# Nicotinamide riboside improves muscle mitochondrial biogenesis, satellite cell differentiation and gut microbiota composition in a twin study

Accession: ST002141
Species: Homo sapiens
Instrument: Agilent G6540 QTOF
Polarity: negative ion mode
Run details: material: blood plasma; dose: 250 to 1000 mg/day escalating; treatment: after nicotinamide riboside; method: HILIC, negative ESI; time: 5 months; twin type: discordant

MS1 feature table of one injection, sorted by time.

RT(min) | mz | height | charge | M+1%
4.29 | 739.012 | 7.7e2 | - | -
4.30 | 307.000 | 9.2e2 | - | -
4.30 | 677.007 | 8.8e2 | - | -
4.30 | 492.997 | 8.7e2 | - | -
4.30 | 502.994 | 8.6e2 | - | -
4.30 | 877.007 | 7.8e2 | - | -
4.31 | 669.002 | 9.6e2 | - | -
4.31 | 342.989 | 9.1e2 | - | -
4.31 | 488.997 | 8.4e2 | - | -
4.31 | 569.000 | 7.9e2 | - | -
4.31 | 617.005 | 7.8e2 | - | -
4.31 | 887.018 | 7.8e2 | - | -
4.32 | 350.992 | 1.2e3 | - | -
4.32 | 817.008 | 9.5e2 | - | -
4.32 | 511.000 | 9.0e2 | - | -
4.32 | 292.988 | 8.8e2 | - | -
4.32 | 312.989 | 8.1e2 | - | -
4.32 | 771.003 | 7.9e2 | - | -
4.33 | 661.009 | 1.0e3 | - | -
4.33 | 400.994 | 1.0e3 | - | -
4.33 | 334.995 | 9.8e2 | - | -
4.33 | 638.995 | 9.3e2 | - | -
4.33 | 472.997 | 8.7e2 | - | -
4.33 | 504.995 | 8.3e2 | - | -
4.34 | 485.001 | 1.2e3 | - | -
4.34 | 423.003 | 9.2e2 | - | -
4.34 | 734.998 | 8.8e2 | - | -
4.34 | 597.003 | 8.5e2 | - | -
4.35 | 408.994 | 1.1e3 | - | -
4.35 | 570.998 | 9.9e2 | - | -
4.35 | 368.990 | 8.4e2 | - | -
4.35 | 366.992 | 8.3e2 | - | -
4.36 | 420.995 | 9.7e2 | - | -
4.36 | 451.004 | 9.5e2 | - | -
4.37 | 442.995 | 1.1e3 | - | -
4.38 | 653.005 | 9.6e2 | - | -
4.38 | 564.998 | 9.3e2 | - | -
4.38 | 454.998 | 8.7e2 | - | -
4.38 | 348.991 | 8.6e2 | - | -
4.38 | 630.997 | 8.1e2 | - | -
4.39 | 406.994 | 1.1e3 | - | -
4.39 | 639.005 | 9.6e2 | - | -
4.39 | 581.003 | 9.3e2 | - | -
4.39 | 611.000 | 8.9e2 | - | -
4.39 | 713.005 | 8.8e2 | - | -
4.39 | 462.996 | 8.7e2 | - | -
4.39 | 791.005 | 8.0e2 | - | -
4.39 | 596.993 | 7.9e2 | - | -
4.39 | 588.998 | 7.8e2 | - | -
4.40 | 512.996 | 1.0e3 | - | -
4.40 | 474.994 | 1.0e3 | - | -
4.40 | 396.994 | 9.7e2 | - | -
4.40 | 622.995 | 9.5e2 | - | -
4.40 | 556.993 | 8.8e2 | - | -
4.40 | 118.992 | 8.6e2 | - | -
4.40 | 532.997 | 8.4e2 | - | -
4.40 | 663.001 | 8.4e2 | - | -
4.40 | 530.997 | 8.0e2 | - | -
4.40 | 777.002 | 7.7e2 | - | -
4.40 | 544.983 | 7.7e2 | - | -
4.41 | 487.001 | 1.1e3 | - | -
4.41 | 468.996 | 1.1e3 | - | -
4.41 | 755.007 | 1.0e3 | - | -
4.41 | 262.994 | 9.2e2 | - | -
4.41 | 698.995 | 8.8e2 | - | -
4.41 | 563.000 | 8.5e2 | - | -
4.41 | 598.997 | 8.5e2 | - | -
4.41 | 694.995 | 8.4e2 | - | -
4.41 | 753.005 | 7.7e2 | - | -
4.41 | 744.987 | 7.7e2 | - | -
4.42 | 230.987 | 1.2e3 | - | -
4.42 | 665.001 | 9.9e2 | - | -
4.42 | 376.993 | 9.6e2 | - | -
4.42 | 681.004 | 9.5e2 | 1 | 48
4.42 | 590.996 | 9.4e2 | - | -
4.42 | 693.004 | 9.2e2 | - | -
4.42 | 444.993 | 9.1e2 | - | -
4.42 | 476.996 | 9.0e2 | - | -
4.42 | 256.986 | 8.9e2 | - | -
4.42 | 585.001 | 8.8e2 | - | -
4.42 | 497.001 | 8.4e2 | - | -
4.42 | 670.995 | 8.3e2 | - | -
4.42 | 686.990 | 8.1e2 | - | -
4.42 | 794.994 | 7.8e2 | - | -
4.43 | 332.998 | 1.2e3 | - | -
4.43 | 574.994 | 9.6e2 | - | -
4.43 | 480.994 | 9.4e2 | - | -
4.43 | 460.996 | 9.2e2 | - | -
4.43 | 230.990 | 8.9e2 | - | -
4.43 | 236.981 | 8.5e2 | - | -
4.43 | 506.994 | 7.9e2 | - | -
4.44 | 296.998 | 1.1e3 | - | -
4.44 | 339.004 | 9.9e2 | - | -
4.44 | 584.994 | 9.6e2 | - | -
4.44 | 494.992 | 9.6e2 | - | -
4.44 | 498.996 | 9.6e2 | - | -
4.44 | 515.000 | 9.4e2 | - | -
4.45 | 318.987 | 9.1e2 | - | -
4.45 | 642.997 | 9.0e2 | - | -
4.45 | 600.998 | 8.7e2 | - | -
4.45 | 715.003 | 8.4e2 | - | -
4.45 | 352.993 | 8.2e2 | - | -
4.45 | 691.008 | 8.0e2 | - | -
4.45 | 761.005 | 7.7e2 | - | -
4.46 | 524.996 | 9.7e2 | - | -
4.46 | 707.001 | 9.2e2 | - | -
4.46 | 422.996 | 8.7e2 | - | -
4.46 | 689.003 | 8.0e2 | - | -
4.46 | 624.992 | 7.8e2 | - | -
4.46 | 861.010 | 7.7e2 | - | -
4.47 | 436.991 | 8.3e2 | - | -
4.47 | 471.000 | 8.2e2 | - | -
4.47 | 392.994 | 7.9e2 | - | -
4.48 | 604.996 | 9.3e2 | - | -
4.48 | 710.996 | 8.6e2 | - | -
4.48 | 552.993 | 8.3e2 | - | -
4.48 | 354.987 | 8.2e2 | - | -
4.48 | 608.998 | 8.1e2 | - | -
4.48 | 539.001 | 7.9e2 | - | -
4.48 | 434.991 | 7.8e2 | - | -
4.49 | 632.999 | 1.0e3 | - | -
4.49 | 402.995 | 9.3e2 | - | -
4.49 | 634.997 | 8.4e2 | - | -
4.50 | 259.000 | 1.1e3 | - | -
4.50 | 464.999 | 9.0e2 | - | -
4.50 | 435.004 | 7.7e2 | - | -
4.51 | 318.988 | 9.9e2 | - | -
4.51 | 342.986 | 8.7e2 | - | -
4.51 | 464.991 | 8.6e2 | - | -
4.51 | 444.987 | 8.6e2 | - | -
4.51 | 558.995 | 8.5e2 | - | -
4.51 | 576.991 | 8.3e2 | - | -
4.51 | 463.004 | 8.1e2 | - | -
4.51 | 353.002 | 7.7e2 | - | -
4.51 | 424.990 | 7.7e2 | - | -
4.52 | 302.990 | 1.1e3 | - | -
4.52 | 226.996 | 1.1e3 | - | -
4.52 | 555.004 | 1.0e3 | - | -
4.52 | 540.998 | 9.1e2 | - | -
4.52 | 330.985 | 9.1e2 | - | -
4.52 | 316.988 | 8.6e2 | - | -
4.52 | 510.997 | 8.4e2 | - | -
4.52 | 470.993 | 8.1e2 | - | -
4.52 | 256.988 | 8.0e2 | - | -
4.52 | 717.001 | 7.8e2 | - | -
4.52 | 702.998 | 7.7e2 | - | -
4.53 | 388.993 | 1.1e3 | - | -
4.53 | 619.003 | 8.5e2 | - | -
4.53 | 596.996 | 8.2e2 | - | -
4.53 | 781.002 | 8.0e2 | - | -
4.54 | 400.996 | 9.3e2 | - | -
4.54 | 324.996 | 8.9e2 | - | -
4.54 | 320.997 | 8.0e2 | - | -
4.54 | 537.004 | 7.9e2 | - | -
4.55 | 508.990 | 9.9e2 | - | -
4.55 | 362.994 | 8.3e2 | - | -
4.57 | 1472.735 | 8.4e2 | - | -
4.63 | 1302.764 | 8.1e2 | - | -
4.65 | 1268.771 | 1.2e3 | - | -
4.65 | 1404.743 | 9.8e2 | - | -
4.67 | 1336.756 | 9.5e2 | - | -
4.67 | 1540.718 | 8.9e2 | 1 | 41
4.68 | 1200.784 | 1.2e3 | - | -
4.69 | 1234.780 | 1.0e3 | - | -
4.69 | 894.841 | 1.0e3 | - | -
4.69 | 1030.816 | 9.3e2 | - | -
4.69 | 1098.804 | 9.2e2 | - | -
4.70 | 418.998 | 9.3e2 | - | -
4.70 | 826.853 | 9.2e2 | - | -
4.70 | 962.825 | 8.9e2 | - | -
4.70 | 376.985 | 8.9e2 | - | -
4.71 | 268.985 | 9.0e2 | - | -
4.72 | 318.985 | 8.7e2 | - | -
4.72 | 538.991 | 8.3e2 | - | -
4.74 | 344.986 | 1.1e3 | - | -
4.74 | 376.991 | 9.6e2 | - | -
4.75 | 572.996 | 9.5e2 | - | -
4.76 | 300.993 | 8.5e2 | - | -
4.77 | 368.990 | 8.8e2 | - | -
4.77 | 338.990 | 7.7e2 | - | -
4.78 | 244.989 | 1.1e3 | - | -
4.78 | 308.998 | 9.4e2 | - | -
4.78 | 278.989 | 9.0e2 | - | -
4.78 | 379.001 | 8.8e2 | - | -
4.78 | 306.998 | 8.6e2 | - | -
4.79 | 350.989 | 9.8e2 | - | -
4.79 | 341.001 | 9.6e2 | - | -
4.79 | 305.000 | 9.4e2 | - | -
4.79 | 406.992 | 8.8e2 | - | -
4.79 | 392.996 | 8.8e2 | - | -
4.79 | 119.036 | 7.8e2 | - | -
4.80 | 356.996 | 8.9e2 | - | -
4.80 | 530.993 | 8.5e2 | - | -
4.80 | 424.990 | 8.2e2 | - | -
4.81 | 456.998 | 8.1e2 | - | -
4.82 | 623.001 | 9.5e2 | - | -
4.82 | 262.993 | 8.8e2 | - | -
4.83 | 356.991 | 1.1e3 | - | -
4.83 | 452.997 | 1.1e3 | - | -
4.84 | 394.986 | 7.9e2 | - | -
4.85 | 264.992 | 9.9e2 | - | -
4.85 | 523.001 | 8.0e2 | - | -
4.86 | 408.991 | 1.1e3 | - | -
4.87 | 532.995 | 8.7e2 | - | -
4.88 | 444.982 | 8.1e2 | - | -
4.88 | 733.005 | 7.7e2 | - | -
4.89 | 318.986 | 8.4e2 | - | -
4.89 | 520.999 | 8.4e2 | - | -
4.89 | 430.996 | 8.2e2 | - | -
4.89 | 296.997 | 7.9e2 | - | -
4.90 | 811.004 | 9.3e2 | - | -
4.90 | 565.000 | 9.1e2 | - | -
4.90 | 412.985 | 8.3e2 | - | -
4.90 | 489.001 | 8.2e2 | - | -
4.92 | 580.991 | 8.3e2 | - | -
4.93 | 514.999 | 9.6e2 | - | -
4.93 | 447.000 | 8.1e2 | - | -
4.93 | 186.103 | 8.1e2 | - | -
4.93 | 368.993 | 7.9e2 | - | -
4.94 | 436.999 | 9.1e2 | - | -
4.94 | 256.988 | 9.0e2 | - | -
4.94 | 406.993 | 8.9e2 | - | -
4.94 | 637.010 | 8.0e2 | - | -
4.94 | 656.998 | 7.9e2 | - | -
4.95 | 654.998 | 8.1e2 | - | -
4.95 | 558.996 | 8.0e2 | - | -
4.96 | 326.993 | 1.0e3 | - | -
4.96 | 302.998 | 9.6e2 | - | -
4.96 | 549.001 | 9.0e2 | - | -
4.96 | 476.995 | 7.9e2 | - | -
4.97 | 500.994 | 9.4e2 | - | -
4.97 | 622.993 | 8.3e2 | - | -
4.97 | 460.993 | 8.0e2 | - | -
4.98 | 328.990 | 8.9e2 | - | -
4.99 | 356.995 | 1.0e3 | - | -
4.99 | 719.005 | 8.2e2 | - | -
5.00 | 206.104 | 1.0e3 | - | -
5.00 | 450.999 | 1.0e3 | - | -
5.00 | 434.995 | 9.4e2 | - | -
5.00 | 713.000 | 9.2e2 | - | -
5.00 | 471.001 | 9.1e2 | - | -
5.00 | 336.992 | 8.6e2 | - | -
5.00 | 672.998 | 7.8e2 | - | -
5.01 | 490.992 | 1.1e3 | - | -
5.01 | 420.993 | 9.6e2 | - | -
5.01 | 384.988 | 9.0e2 | - | -
5.01 | 645.003 | 8.5e2 | - | -
5.01 | 643.004 | 8.0e2 | - | -
5.01 | 664.998 | 7.9e2 | - | -
5.01 | 597.000 | 7.9e2 | - | -
5.02 | 339.000 | 1.1e3 | - | -
5.02 | 605.001 | 1.0e3 | - | -
5.02 | 292.989 | 9.9e2 | - | -
5.02 | 414.996 | 9.8e2 | - | -
5.02 | 587.001 | 9.6e2 | - | -
5.02 | 316.949 | 9.4e2 | - | -
5.02 | 546.997 | 9.3e2 | - | -
5.02 | 314.992 | 9.2e2 | - | -
5.02 | 274.994 | 9.2e2 | - | -
5.02 | 533.002 | 9.1e2 | - | -
5.02 | 571.000 | 8.6e2 | - | -
5.02 | 454.999 | 8.3e2 | - | -
5.02 | 382.993 | 8.3e2 | - | -
5.02 | 694.993 | 8.2e2 | - | -
5.02 | 500.999 | 8.1e2 | - | -
5.02 | 504.997 | 8.1e2 | - | -
5.02 | 715.004 | 8.0e2 | - | -
5.02 | 527.003 | 8.0e2 | - | -
5.02 | 600.996 | 7.9e2 | - | -
5.02 | 637.000 | 7.9e2 | - | -
5.03 | 473.000 | 1.0e3 | - | -
5.03 | 867.006 | 9.6e2 | - | -
5.03 | 465.001 | 9.3e2 | - | -
5.03 | 759.002 | 8.9e2 | - | -
5.03 | 499.002 | 8.9e2 | - | -
5.03 | 399.000 | 8.6e2 | - | -
5.03 | 416.996 | 8.3e2 | - | -
5.03 | 619.001 | 8.1e2 | - | -
5.03 | 486.995 | 8.1e2 | - | -
5.03 | 594.988 | 7.9e2 | - | -
5.03 | 403.001 | 7.9e2 | - | -
5.03 | 653.011 | 7.9e2 | - | -
5.03 | 783.010 | 7.8e2 | - | -
5.03 | 799.002 | 7.7e2 | - | -
5.04 | 646.999 | 8.2e2 | - | -
5.04 | 396.992 | 7.9e2 | - | -
5.05 | 250.991 | 8.9e2 | - | -
5.05 | 488.993 | 8.1e2 | - | -
5.06 | 368.997 | 1.2e3 | - | -
5.06 | 376.987 | 1.1e3 | - | -
5.06 | 348.993 | 8.4e2 | - | -
5.07 | 522.995 | 8.8e2 | - | -
5.07 | 735.004 | 8.0e2 | - | -
5.07 | 633.008 | 7.7e2 | - | -
5.08 | 494.989 | 9.0e2 | - | -
5.09 | 566.992 | 9.7e2 | - | -
5.09 | 555.000 | 9.3e2 | - | -
5.09 | 392.995 | 9.0e2 | - | -
5.10 | 438.997 | 9.3e2 | - | -
5.10 | 551.002 | 7.9e2 | - | -
5.13 | 599.005 | 1.0e3 | - | -
5.13 | 498.994 | 8.6e2 | - | -
5.13 | 386.992 | 8.4e2 | - | -
5.14 | 280.984 | 9.9e2 | - | -
5.14 | 388.994 | 8.3e2 | - | -
5.15 | 458.992 | 1.2e3 | - | -
5.15 | 268.988 | 1.1e3 | - | -
5.15 | 686.996 | 1.0e3 | - | -
5.15 | 306.995 | 9.9e2 | - | -
5.15 | 582.997 | 9.0e2 | - | -
5.15 | 654.997 | 8.4e2 | - | -
5.16 | 470.993 | 1.0e3 | - | -
5.16 | 508.989 | 9.8e2 | - | -
5.16 | 406.994 | 8.0e2 | - | -
5.17 | 540.994 | 8.1e2 | - | -
5.17 | 562.991 | 7.9e2 | - | -
5.17 | 416.993 | 7.8e2 | - | -
5.18 | 230.988 | 1.1e3 | - | -
5.18 | 382.997 | 1.1e3 | - | -
5.18 | 354.987 | 1.0e3 | - | -
5.18 | 432.998 | 1.0e3 | - | -
5.18 | 338.997 | 9.3e2 | - | -
5.18 | 648.997 | 7.9e2 | - | -
5.18 | 656.997 | 7.7e2 | - | -
5.20 | 400.991 | 1.0e3 | - | -
5.20 | 488.999 | 8.6e2 | - | -
5.21 | 228.991 | 9.5e2 | - | -
5.21 | 549.000 | 8.7e2 | - | -
5.21 | 342.984 | 7.7e2 | - | -
5.22 | 581.000 | 1.0e3 | - | -
5.22 | 322.992 | 1.0e3 | - | -
5.22 | 416.998 | 9.3e2 | - | -
5.22 | 254.990 | 9.1e2 | - | -
5.22 | 506.993 | 8.7e2 | - | -
5.22 | 392.986 | 8.3e2 | - | -
5.22 | 131.035 | 8.2e2 | - | -
5.22 | 414.999 | 8.2e2 | - | -
5.22 | 154.974 | 8.1e2 | - | -
5.23 | 318.990 | 8.6e2 | - | -
5.23 | 697.005 | 8.5e2 | - | -
5.23 | 378.999 | 8.3e2 | - | -
5.24 | 394.990 | 9.9e2 | - | -
5.24 | 537.000 | 8.8e2 | - | -
5.24 | 795.003 | 8.7e2 | - | -
5.24 | 879.007 | 8.0e2 | - | -
5.24 | 597.005 | 7.8e2 | - | -
5.24 | 556.995 | 7.7e2 | - | -
5.25 | 484.993 | 1.1e3 | - | -
5.25 | 370.998 | 1.0e3 | - | -
5.25 | 565.001 | 9.9e2 | - | -
5.25 | 386.989 | 9.6e2 | - | -
5.25 | 490.997 | 9.2e2 | - | -
5.25 | 316.988 | 8.8e2 | - | -
5.25 | 332.997 | 8.7e2 | - | -
5.25 | 574.992 | 8.2e2 | - | -
5.25 | 699.001 | 8.1e2 | - | -
5.25 | 499.004 | 7.9e2 | - | -
5.25 | 688.999 | 7.9e2 | - | -
5.25 | 454.999 | 7.8e2 | - | -
5.26 | 180.989 | 1.2e3 | - | -
5.26 | 505.003 | 9.6e2 | - | -
5.26 | 468.992 | 9.5e2 | - | -
5.26 | 476.992 | 9.0e2 | - | -
5.26 | 478.998 | 8.4e2 | - | -
5.26 | 766.999 | 8.1e2 | - | -
5.26 | 396.996 | 8.0e2 | - | -
5.27 | 176.998 | 1.1e3 | - | -
5.27 | 450.994 | 1.0e3 | - | -
5.27 | 346.996 | 9.1e2 | - | -
5.27 | 540.996 | 9.0e2 | - | -
5.27 | 283.002 | 8.3e2 | - | -
5.27 | 321.000 | 8.3e2 | - | -
5.27 | 563.000 | 8.3e2 | - | -
5.27 | 520.995 | 8.1e2 | - | -
5.27 | 606.999 | 8.0e2 | - | -
5.27 | 354.997 | 7.9e2 | - | -
5.28 | 521.003 | 1.0e3 | - | -
5.28 | 224.997 | 9.8e2 | - | -
5.28 | 534.998 | 9.5e2 | - | -
5.28 | 538.998 | 8.8e2 | - | -
5.28 | 406.993 | 8.4e2 | - | -
5.28 | 620.999 | 8.3e2 | - | -
5.28 | 342.989 | 7.9e2 | - | -
5.28 | 382.997 | 7.9e2 | - | -
5.29 | 130.993 | 1.1e3 | - | -
5.29 | 338.993 | 1.0e3 | - | -
5.29 | 444.982 | 9.3e2 | - | -
5.29 | 733.002 | 8.4e2 | - | -
5.30 | 570.999 | 1.0e3 | - | -
5.30 | 462.999 | 9.3e2 | - | -
5.30 | 240.990 | 9.2e2 | - | -
5.30 | 482.995 | 9.1e2 | - | -
5.30 | 683.000 | 8.9e2 | - | -
5.30 | 587.001 | 8.6e2 | - | -
5.30 | 446.998 | 8.6e2 | - | -
5.30 | 641.002 | 8.3e2 | - | -
5.30 | 668.998 | 8.0e2 | - | -
5.30 | 348.991 | 7.9e2 | - | -
5.30 | 703.001 | 7.8e2 | - | -
5.31 | 572.998 | 1.0e3 | - | -
